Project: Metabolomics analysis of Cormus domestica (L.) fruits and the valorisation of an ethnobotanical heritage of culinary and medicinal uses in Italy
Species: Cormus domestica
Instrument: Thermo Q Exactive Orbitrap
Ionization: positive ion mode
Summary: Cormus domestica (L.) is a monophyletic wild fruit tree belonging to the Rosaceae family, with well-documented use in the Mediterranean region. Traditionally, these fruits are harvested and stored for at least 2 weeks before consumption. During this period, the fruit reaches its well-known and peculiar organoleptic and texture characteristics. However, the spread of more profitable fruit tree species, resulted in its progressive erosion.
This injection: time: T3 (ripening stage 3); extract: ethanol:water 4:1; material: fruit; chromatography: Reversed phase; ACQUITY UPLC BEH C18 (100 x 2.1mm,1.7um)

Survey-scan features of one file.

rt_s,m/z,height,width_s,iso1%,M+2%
769,141.958,1.4e6,5,-,-
769,141.088,1.1e6,100,-,-
769,551.443,9.0e5,3,-,-
769,157.083,4.7e6,128,-,-
769,108.081,9.7e5,124,-,-
770,162.991,1.2e6,3,-,-
770,699.605,1.7e6,18,51,-
774,149.023,1.7e6,3,-,-
775,860.644,1.0e6,6,-,-
775,424.896,2.6e6,100,-,-
776,149.023,1.7e6,1,-,-
776,103.131,1.4e6,120,-,-
776,859.641,1.6e6,6,-,-
777,171.099,3.4e6,120,-,-
778,248.896,1.2e6,89,-,-
778,161.029,3.2e6,82,-,-
779,167.058,2.8e6,75,-,-
779,418.879,1.1e6,14,-,-
779,142.035,6.2e6,85,14,-
779,184.973,4.4e6,99,-,-
779,149.018,1.3e6,6,-,-
780,137.066,2.9e6,81,-,-
780,350.892,1.9e6,9,-,-
780,105.040,4.9e6,81,-,-
780,119.055,2.9e6,62,14,-
780,151.081,1.3e6,49,-,-
780,295.188,1.1e6,129,-,-
780,174.061,9.3e5,75,-,-
780,152.947,5.9e6,63,-,-
780,282.905,2.4e6,7,-,-
780,239.161,1.7e6,129,-,-
780,144.032,1.1e6,68,-,-
780,376.855,8.7e5,9,-,-
780,591.495,8.6e5,3,-,-
780,486.866,8.3e5,22,-,-
781,151.045,4.7e6,96,-,-
781,149.006,1.8e6,10,-,-
781,181.083,1.0e6,129,-,-
781,130.987,4.5e6,9,-,-
781,214.917,1.8e6,7,-,-
781,312.888,3.8e6,107,-,-
781,119.019,3.6e6,67,15,-
781,201.109,2.7e6,108,-,-
781,116.981,2.0e6,4,-,-
781,278.970,1.8e6,6,-,-
781,374.858,1.4e6,11,-,-
781,116.990,1.4e6,12,-,-
782,246.943,4.9e6,7,-,-
782,244.901,3.2e6,97,-,-
782,306.871,2.8e6,11,-,-
782,162.991,2.7e6,5,-,-
782,131.961,3.9e6,37,-,-
782,145.954,1.4e6,4,-,-
782,310.867,1.1e6,9,-,-
782,246.898,1.8e6,98,-,-
782,163.027,1.5e6,14,-,-
782,308.868,1.5e6,10,-,-
782,235.085,1.3e6,13,-,-
782,131.001,1.2e6,11,-,-
782,138.989,9.3e5,14,-,-
783,130.987,5.9e6,2,-,-
783,190.038,1.0e6,12,-,-
783,153.005,8.5e6,15,-,-
783,102.970,6.1e6,14,-,-
783,143.997,2.1e6,12,-,-
783,203.058,1.7e6,9,-,-
783,117.982,1.2e6,25,-,-
783,223.049,9.0e5,8,-,-
783,153.043,1.3e6,19,-,-
783,119.981,8.9e5,4,-,-
784,88.991,5.9e6,15,-,-
784,208.940,1.5e6,10,-,-
784,617.511,1.4e6,3,-,-
784,178.910,1.2e6,13,-,-
784,209.033,9.9e5,12,-,-
784,110.008,8.7e5,50,-,-
784,88.952,1.3e6,12,-,-
784,256.894,1.2e6,8,-,-
784,195.017,1.0e6,12,-,-
784,89.961,9.2e5,13,-,-
784,144.981,8.0e6,14,-,-
784,70.980,6.9e6,14,-,-
784,130.987,6.4e6,10,-,-
784,238.884,4.3e6,8,-,-
784,131.975,2.9e6,14,-,-
784,191.022,1.9e6,14,-,-
784,136.954,1.5e6,13,-,-
784,162.005,1.5e6,13,-,-
784,159.990,9.4e5,15,-,-
785,122.975,5.3e6,14,-,-
785,121.987,4.9e6,15,-,-
785,143.959,4.3e6,14,-,-
785,205.987,3.7e6,12,-,-
785,134.958,3.6e6,14,-,-
785,162.991,3.4e6,8,-,-
785,429.240,2.2e6,13,-,-
785,240.880,2.1e6,9,-,-
785,118.990,2.1e6,13,-,-
785,123.982,1.9e6,14,-,-
785,170.944,1.6e6,11,-,-
785,300.869,1.4e6,7,-,-
785,152.008,1.2e6,3,-,-
785,186.981,1.0e6,14,-,-
785,464.790,9.0e5,8,-,-
785,98.961,8.7e5,7,-,-
785,153.948,8.2e6,11,-,-
785,121.017,7.7e6,15,-,-
785,168.980,7.4e6,14,-,-
785,274.906,7.1e6,9,-,-
785,160.960,5.6e6,11,15,71
785,207.001,2.8e6,9,-,-
785,149.006,2.2e6,15,-,-
785,108.926,2.0e6,11,-,-
785,186.994,1.4e6,11,-,-
785,179.978,1.2e6,14,-,-
785,335.903,1.2e6,8,-,-
785,279.910,1.2e6,8,-,-
785,428.829,1.1e6,6,-,-
785,180.909,1.0e6,12,-,-
785,290.918,8.6e5,9,-,-
785,332.895,4.6e6,8,-,-
785,98.959,4.4e6,11,-,-
785,306.932,3.8e6,8,-,-
785,265.023,3.1e6,14,-,-
785,168.947,2.7e6,11,-,-
785,314.885,2.3e6,96,-,-
785,273.908,1.7e6,8,-,-
785,242.879,1.5e6,7,-,-
785,110.923,1.4e6,10,-,-
785,426.831,1.3e6,6,-,-
785,339.898,1.2e6,7,-,-
785,208.011,9.6e5,12,-,-
785,424.834,9.3e5,7,-,-
785,99.960,8.8e5,10,-,-
786,200.973,7.0e6,11,-,-
786,296.873,3.4e6,8,18,85
786,204.969,2.7e6,11,-,-
786,149.018,2.2e6,6,-,-
786,209.000,2.0e6,11,-,-
786,334.894,1.8e6,8,-,-
786,288.989,1.7e6,11,-,-
786,337.900,1.5e6,8,46,-
786,286.959,1.1e6,11,-,-
786,210.936,9.3e5,10,-,-
786,112.921,9.2e5,9,-,-
786,202.970,3.9e6,11,-,-
786,192.008,3.6e6,12,-,-
786,100.958,3.6e6,11,-,-
786,177.977,2.8e6,10,-,-
786,105.963,2.8e6,11,-,-
786,152.950,1.8e6,11,-,-
786,107.960,1.7e6,11,-,-
786,127.964,1.4e6,13,-,-
786,109.959,1.4e6,10,-,-
786,174.967,1.1e6,11,-,-
786,205.005,4.0e6,11,-,-
786,116.107,3.4e6,11,-,-
786,294.877,3.1e6,8,-,-
786,149.023,2.8e6,12,-,-
786,259.066,2.0e6,11,-,-
786,199.011,1.9e6,15,-,-
786,316.884,1.5e6,98,-,-
786,167.963,1.5e6,12,-,-
786,96.962,5.7e6,12,-,-
786,174.982,2.5e6,9,-,-
786,102.099,2.2e6,130,-,-
786,110.978,1.2e6,11,-,-
786,190.979,1.2e6,12,-,-
786,190.989,1.1e6,11,-,-
786,169.960,8.9e5,11,-,-
787,159.982,3.0e6,12,-,-
787,184.985,2.4e6,14,-,-
787,122.096,2.0e6,38,-,-
787,118.964,1.5e6,13,-,-
787,907.771,1.1e6,12,-,-
787,288.879,1.0e6,9,-,-
787,129.979,7.1e6,15,-,-
787,128.989,2.1e6,11,-,-
787,239.125,1.7e6,129,-,-
787,176.979,1.4e6,8,-,-
787,143.953,1.1e6,10,-,-
787,643.526,3.6e6,4,46,-
787,127.034,3.6e6,9,-,-
787,318.909,2.1e6,9,-,-
787,172.972,1.7e6,3,-,-
787,409.271,1.6e6,11,-,-
787,320.905,1.2e6,9,-,-
787,170.978,1.1e6,13,-,-
787,172.943,1.1e6,10,-,-
787,659.500,1.0e6,4,-,-
787,124.972,8.6e5,15,-,-
788,141.050,4.8e6,9,-,-
788,132.983,2.0e6,15,-,-
788,286.882,2.0e6,9,-,-
788,174.969,9.6e5,1,-,-
788,111.020,9.0e5,15,-,-
788,262.916,1.9e6,12,-,-
788,290.986,9.9e5,11,-,-
788,178.978,8.9e5,12,-,-
789,181.028,4.8e6,8,-,-
